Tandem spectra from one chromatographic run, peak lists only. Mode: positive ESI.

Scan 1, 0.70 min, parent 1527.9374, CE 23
strong (>30%): 202.0894 617.7862 216.0823 1283.2117 320.1742 1446.8577 326.8207 1197.8167 247.8355

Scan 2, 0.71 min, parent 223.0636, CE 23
strong (>30%): 223.0640
medium (5-30%): 75.8963 57.0326

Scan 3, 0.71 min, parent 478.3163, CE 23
strong (>30%): 305.8395 465.9873 100.8630 70.0092

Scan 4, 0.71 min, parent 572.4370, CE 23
strong (>30%): 218.2431 401.1837 321.7451 143.9577 530.3044 520.2238

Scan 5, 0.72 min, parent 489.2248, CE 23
strong (>30%): 489.2249
medium (5-30%): 400.9836 88.9781 376.1482 228.9680 237.8422 450.6799
weak (<5%): 215.1448 55.0315 327.3573 231.7407

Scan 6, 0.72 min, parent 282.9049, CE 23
strong (>30%): 228.9679 226.8430 243.8569

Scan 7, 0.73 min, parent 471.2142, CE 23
strong (>30%): 471.2138
medium (5-30%): 228.9706 421.1381 321.9383 214.0521 114.0524 258.2378 208.1812 93.1106

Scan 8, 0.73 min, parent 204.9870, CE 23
strong (>30%): 204.9866
medium (5-30%): 202.0659 48.0776 91.8948 48.0072

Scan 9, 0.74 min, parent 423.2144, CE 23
strong (>30%): 228.9695
medium (5-30%): 88.9782 222.0370 207.9093 201.0691

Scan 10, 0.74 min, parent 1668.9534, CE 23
strong (>30%): 202.0894 1573.8601 157.4570 1446.9940 980.7132 160.1628 1212.0898 193.5922 359.6878 629.5957 747.8520 188.5190 480.0238 967.4638

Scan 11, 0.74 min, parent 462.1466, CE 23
strong (>30%): 79.1437 232.3901 73.6116 195.6767 102.8680 276.9448 120.6204 78.1959 102.3614 84.9093

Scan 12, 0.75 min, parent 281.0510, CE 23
strong (>30%): 281.0511 202.0893 228.9703
medium (5-30%): 119.9613 142.1356

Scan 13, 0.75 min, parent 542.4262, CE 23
strong (>30%): 228.9632
medium (5-30%): 142.8481 65.0798 103.0592 201.2009 154.8065 66.8853 80.9455 286.7170 75.0749 295.3358

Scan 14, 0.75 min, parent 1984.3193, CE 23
strong (>30%): 202.0893 1921.1995 1635.4762 1188.3842 1526.8821 151.3376 359.4592 1259.4844 151.9410 292.9106

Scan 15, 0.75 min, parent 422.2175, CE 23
strong (>30%): 202.0780
medium (5-30%): 75.0116 318.1495 249.2201 194.0814

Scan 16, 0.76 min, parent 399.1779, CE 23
strong (>30%): 399.1779
medium (5-30%): 202.0781
weak (<5%): 206.0078 203.8148 108.1412

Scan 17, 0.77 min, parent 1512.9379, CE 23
strong (>30%): 202.0778
medium (5-30%): 1052.6010 393.7610 768.5327 671.5354 282.3595 252.7348 338.0902 284.8718 272.1895 274.2093

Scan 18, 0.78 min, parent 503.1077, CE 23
strong (>30%): 202.0778 299.0620 415.0367
medium (5-30%): 281.0514 75.9234 62.0059 66.0125

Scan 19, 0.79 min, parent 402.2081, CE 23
strong (>30%): 202.0781
medium (5-30%): 330.1556 117.1584 213.1070

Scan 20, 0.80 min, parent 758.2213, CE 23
strong (>30%): 299.0617 429.0881 503.1075 281.0509 415.0364 355.0698 359.0283
medium (5-30%): 221.0847 341.0184 239.0951 225.0436 149.0450 228.9638 758.2177

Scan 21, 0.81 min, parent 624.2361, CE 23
strong (>30%): 228.9629 374.1982 380.1965 534.9246 401.7575 160.8253

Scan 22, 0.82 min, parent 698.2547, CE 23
strong (>30%): 202.0894 369.1221 232.7514 535.4992 184.1270 334.6720 225.8776 270.1838

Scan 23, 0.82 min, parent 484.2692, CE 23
strong (>30%): 484.2749 231.2137
medium (5-30%): 61.9122 53.9387 59.9949

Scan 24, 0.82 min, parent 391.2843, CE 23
strong (>30%): 228.9595 81.0444 228.9708 211.2654 188.2400 215.2587 241.8265 379.0641 98.1016

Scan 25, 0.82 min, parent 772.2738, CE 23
strong (>30%): 228.9617 221.0849 88.0193 91.1149 319.1818

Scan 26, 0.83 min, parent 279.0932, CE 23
strong (>30%): 279.0934
weak (<5%): 86.9865 116.1328 57.9822

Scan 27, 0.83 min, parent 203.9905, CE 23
strong (>30%): 203.9907
medium (5-30%): 67.9481 99.9040

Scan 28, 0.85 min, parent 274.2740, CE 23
strong (>30%): 274.2741
medium (5-30%): 55.1323 130.5305 96.5040 51.2751 96.1865 205.7858 219.3952 133.4398

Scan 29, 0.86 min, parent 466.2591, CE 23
strong (>30%): 202.0893 228.9694 291.2325 75.9096 72.0013 234.8940 169.9668

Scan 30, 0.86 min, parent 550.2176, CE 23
strong (>30%): 202.0894 212.2621 228.9667 535.9381 536.8164 438.8193 108.8954 86.8763 92.8866

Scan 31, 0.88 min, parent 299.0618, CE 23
strong (>30%): 225.1274 228.9723 113.0383 128.1227 155.8761 74.0151

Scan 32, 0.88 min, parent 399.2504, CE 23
strong (>30%): 339.6821 163.0923 241.1688

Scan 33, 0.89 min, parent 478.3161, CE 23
strong (>30%): 228.9680 156.9873 93.0932 109.0878 84.1040

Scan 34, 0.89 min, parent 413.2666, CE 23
strong (>30%): 413.2656
medium (5-30%): 89.0400 287.8191 66.9717 58.0634

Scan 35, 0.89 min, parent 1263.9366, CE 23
strong (>30%): 228.9662
medium (5-30%): 1095.3899 135.8472 259.7063 620.4937

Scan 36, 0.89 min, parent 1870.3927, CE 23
strong (>30%): 1392.2434 563.9036 1422.5612 1096.9092 241.1143 1201.0045 201.9289 631.9404 469.2054 383.4835 159.5589 1045.9966 234.4431 197.4553

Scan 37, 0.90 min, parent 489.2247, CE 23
strong (>30%): 489.2243
medium (5-30%): 228.9674
weak (<5%): 418.9950 208.9318 479.0694

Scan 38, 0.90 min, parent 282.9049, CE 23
strong (>30%): 71.0642 228.9602 54.0844

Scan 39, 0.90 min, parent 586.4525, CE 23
strong (>30%): 388.7435 277.5159 182.6696

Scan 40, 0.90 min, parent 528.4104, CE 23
strong (>30%): 101.8124 126.3428 78.1027 74.4646 433.6144 74.7661 67.0047 149.4448 60.1321 61.1183

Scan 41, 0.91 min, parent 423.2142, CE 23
strong (>30%): 423.2137
medium (5-30%): 202.0658 190.5412 263.0927 115.5248 67.4427 58.5631 88.3577 264.5546

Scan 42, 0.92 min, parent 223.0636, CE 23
strong (>30%): 223.0637
medium (5-30%): 191.2274 101.0145

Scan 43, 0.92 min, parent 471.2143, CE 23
strong (>30%): 471.2135
medium (5-30%): 297.8835 106.8511 218.9357 145.8847

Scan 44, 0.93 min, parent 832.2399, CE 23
strong (>30%): 355.0703
medium (5-30%): 239.0957 299.0622 221.0843 429.0887 415.0363 281.0506 604.3168 161.1615 225.0240

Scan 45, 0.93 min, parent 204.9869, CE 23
strong (>30%): 204.9870
medium (5-30%): 202.0893 88.9781 96.1048 114.1552 47.9834 173.1299 184.9818

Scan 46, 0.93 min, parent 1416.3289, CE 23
strong (>30%): 228.9637 339.7363 918.5292 221.9360 1001.6190 409.8695 195.2043 250.2155 198.0681

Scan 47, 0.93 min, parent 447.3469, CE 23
strong (>30%): 202.0894 242.8518 65.8862

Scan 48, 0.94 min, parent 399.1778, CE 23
strong (>30%): 399.1777
medium (5-30%): 228.9646
weak (<5%): 104.1245 319.2958 62.9982 76.0854

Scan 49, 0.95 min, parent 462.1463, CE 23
strong (>30%): 262.7831 328.2370 332.3022 323.1254 228.9657 161.1710 425.2973

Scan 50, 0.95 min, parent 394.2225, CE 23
strong (>30%): 88.9782 139.1143 380.8426 86.1218

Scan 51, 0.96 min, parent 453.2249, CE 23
strong (>30%): 453.2243 88.9782
medium (5-30%): 183.9569 388.8864

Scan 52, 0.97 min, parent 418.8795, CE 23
strong (>30%): 202.0894 228.9673 62.9993 89.0225 72.0728 222.1535

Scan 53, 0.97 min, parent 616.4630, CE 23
strong (>30%): 202.0892 448.1788 240.1807 145.1870 77.8837 80.0652 169.0949

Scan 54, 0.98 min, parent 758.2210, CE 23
strong (>30%): 299.0614 429.0882 503.1062 281.0512 415.0370 355.0698 359.0283
medium (5-30%): 221.0845 341.0179 239.0952 149.0448 228.9686 202.0890 299.0817

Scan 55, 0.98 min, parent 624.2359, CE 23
strong (>30%): 202.0893 228.9680 540.7708 230.7970

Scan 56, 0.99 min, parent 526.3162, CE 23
strong (>30%): 202.0659 228.9676 304.7060 151.0044 225.8980

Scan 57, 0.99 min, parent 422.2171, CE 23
strong (>30%): 232.7673 73.9168 229.8567 145.0026 144.1471 151.1449 135.8918 66.9056 89.8752

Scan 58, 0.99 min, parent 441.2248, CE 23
strong (>30%): 441.2247
weak (<5%): 70.0850 228.9714 280.1512 122.0128 74.8964 157.0874 64.8983 88.0632

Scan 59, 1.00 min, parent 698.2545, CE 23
strong (>30%): 295.1039 262.0009 569.0983 382.9895 356.9443 406.8062 210.1789 99.0808

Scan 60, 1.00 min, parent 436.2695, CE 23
strong (>30%): 228.9669 70.9491 298.3102 102.0989 76.9238

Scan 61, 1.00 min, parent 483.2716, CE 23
strong (>30%): 390.8698 107.1197 114.1246 105.9557

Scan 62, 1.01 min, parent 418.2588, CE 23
strong (>30%): 211.4126 59.4937 209.6081 91.8152 377.2614 51.3494 135.5958 303.3857 53.4037 393.5417 295.1375 113.2977

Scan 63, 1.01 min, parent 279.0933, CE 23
strong (>30%): 279.0932
medium (5-30%): 92.7988
weak (<5%): 74.8997 88.5824

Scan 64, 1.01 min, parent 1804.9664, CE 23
strong (>30%): 756.8957 1333.9182 314.9898 870.4437 205.6636 467.9880 586.1335 527.4357

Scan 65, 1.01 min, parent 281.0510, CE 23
strong (>30%): 202.0775 281.0511
medium (5-30%): 197.8724 127.8395

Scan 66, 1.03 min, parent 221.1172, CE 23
strong (>30%): 221.1172
medium (5-30%): 202.0782 90.9771
weak (<5%): 165.0550 70.9508 128.9032 61.8947 154.1969 123.8650 76.0561

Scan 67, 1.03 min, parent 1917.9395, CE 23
strong (>30%): 202.0780 1456.8357 739.1258
medium (5-30%): 1238.3927 279.1689 579.7790 458.8295 199.9472 1093.1260 150.0786

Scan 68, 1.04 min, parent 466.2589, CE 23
strong (>30%): 202.0776
medium (5-30%): 69.8882 103.9037 137.8308

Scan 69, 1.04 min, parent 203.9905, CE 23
strong (>30%): 203.9910 202.0780
medium (5-30%): 88.9781 73.8779 196.1478 158.8089 59.0278

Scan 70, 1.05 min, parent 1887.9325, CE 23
strong (>30%): 228.9656 202.0776
medium (5-30%): 1452.1372 1413.0723 189.3197 792.0376 200.4317 260.9427 189.7345

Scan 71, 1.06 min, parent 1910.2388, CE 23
strong (>30%): 202.0778
medium (5-30%): 849.3167 341.2267 305.9030 791.8440 198.6524 419.3111 934.3069 348.8177

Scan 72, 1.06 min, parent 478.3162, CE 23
strong (>30%): 252.1917 211.1618 411.2172 123.9827 62.9078 199.2469 108.0145 472.7352 153.8754 65.9958 168.7995

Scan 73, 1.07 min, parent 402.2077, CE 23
strong (>30%): 228.9631 211.8533 66.0005 64.0483 318.3493 128.0360 64.9743

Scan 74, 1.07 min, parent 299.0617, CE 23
strong (>30%): 111.8700 108.9420 147.0417 55.0813

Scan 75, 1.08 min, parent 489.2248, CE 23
strong (>30%): 489.2255
medium (5-30%): 228.9611 72.9490 176.9601 74.0151 149.9505

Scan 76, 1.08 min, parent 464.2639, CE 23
strong (>30%): 220.0641 99.9568 397.1430 138.1005 117.9975 363.9068 103.8789

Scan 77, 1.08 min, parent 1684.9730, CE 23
strong (>30%): 1159.1134 199.7393 223.0135

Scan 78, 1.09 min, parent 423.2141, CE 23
strong (>30%): 423.2142
medium (5-30%): 228.9689 228.9555 88.9781

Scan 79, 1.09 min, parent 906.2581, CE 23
strong (>30%): 429.0888 355.0706 289.1997 847.2916 801.8468 116.1157 218.0257

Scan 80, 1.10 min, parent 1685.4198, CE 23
strong (>30%): 202.0892 1025.3927 783.8532 388.9384 188.9998 1125.4399 233.1530

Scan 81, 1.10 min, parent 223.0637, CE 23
strong (>30%): 223.0641
medium (5-30%): 102.1129 184.9005 101.9116 54.9329

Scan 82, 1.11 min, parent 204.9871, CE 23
strong (>30%): 204.9867
medium (5-30%): 88.9783 142.8274 98.0580

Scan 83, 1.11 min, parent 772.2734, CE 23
strong (>30%): 202.0893 228.9667 105.9519 107.1468 757.3469 188.1747 562.1014 433.3183 146.8283 95.0576

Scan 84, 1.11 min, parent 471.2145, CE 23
strong (>30%): 471.2138
medium (5-30%): 202.0894 228.9678 349.9187

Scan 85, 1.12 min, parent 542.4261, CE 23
strong (>30%): 202.0894 80.0884 243.1510 385.1343 68.9508 203.0694 447.9073 110.9470 305.1976 69.0828 70.9115 473.0667

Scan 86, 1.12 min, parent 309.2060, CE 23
strong (>30%): 202.0894 306.7789 272.0069 214.2393

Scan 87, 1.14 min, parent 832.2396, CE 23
strong (>30%): 355.0695
medium (5-30%): 299.0625 429.0896 239.0952 202.0892 221.0852 415.0372 281.0518 154.9935 292.1253 747.0336 329.2717 96.9607

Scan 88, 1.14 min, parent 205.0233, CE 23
strong (>30%): 205.0230
medium (5-30%): 88.9782

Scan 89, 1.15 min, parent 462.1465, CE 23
strong (>30%): 401.9464 299.2168 245.0248 57.9412 325.1906 279.0985 293.8853

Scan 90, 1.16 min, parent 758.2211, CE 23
strong (>30%): 299.0615 429.0892 503.1074 355.0694 281.0504 415.0364
medium (5-30%): 359.0287 239.0952 225.0432 221.0850 295.1024 149.0449 167.0558 341.0197

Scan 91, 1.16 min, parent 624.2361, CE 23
strong (>30%): 228.9660 202.0893 593.8109 557.4030 545.9512 161.8394 359.1568 221.2342 379.1030 474.4726 116.1427 456.2988

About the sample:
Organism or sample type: Homo sapiens
Instrument: Thermo Orbitrap Exploris 240
Material: cultured fibroblast cells
Treatment: HCMV infection (TB40/E-GFP)
Strain: HFF-hTERT fibroblasts
Time: 24 hours post infection
Sample: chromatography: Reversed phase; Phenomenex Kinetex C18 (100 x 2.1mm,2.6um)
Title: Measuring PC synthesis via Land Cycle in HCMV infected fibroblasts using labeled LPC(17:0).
